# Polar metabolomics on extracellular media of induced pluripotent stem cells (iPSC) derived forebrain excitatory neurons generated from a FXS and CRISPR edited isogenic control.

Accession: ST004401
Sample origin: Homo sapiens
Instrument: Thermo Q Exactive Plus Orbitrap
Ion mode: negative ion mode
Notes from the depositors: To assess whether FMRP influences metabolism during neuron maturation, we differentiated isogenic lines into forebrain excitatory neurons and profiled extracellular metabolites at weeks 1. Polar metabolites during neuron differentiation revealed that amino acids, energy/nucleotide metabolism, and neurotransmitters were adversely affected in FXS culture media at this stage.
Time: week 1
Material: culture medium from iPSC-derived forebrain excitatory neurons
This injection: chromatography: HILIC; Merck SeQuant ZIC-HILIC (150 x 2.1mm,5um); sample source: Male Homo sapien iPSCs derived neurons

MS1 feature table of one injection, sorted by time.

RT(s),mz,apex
244,188.082,6.0e4
244,153.066,5.9e4
244,110.071,5.8e4
244,208.062,5.6e4
244,176.093,5.5e4
244,226.085,5.5e4
244,271.095,5.4e4
244,139.061,5.3e4
244,163.050,5.2e4
244,163.025,5.2e4
244,149.071,5.1e4
244,156.031,4.8e4
244,144.043,4.8e4
244,185.070,4.8e4
244,145.059,4.7e4
244,160.087,4.5e4
244,188.046,4.3e4
244,134.059,4.3e4
244,221.068,4.0e4
244,137.009,3.6e4
244,238.093,3.4e4
244,233.104,3.4e4
244,224.069,3.3e4
244,235.083,3.1e4
245,206.046,1.0e5
245,168.049,6.6e4
245,72.008,5.2e4
245,205.092,4.8e4
247,312.012,5.2e4
248,136.039,5.4e4
248,198.042,4.9e4
248,150.041,4.1e4
250,151.014,4.0e4
251,120.019,2.3e5
251,158.035,1.6e5
251,132.039,1.4e5
251,172.070,1.3e5
251,252.100,1.2e5
251,197.083,1.1e5
251,219.088,8.2e4
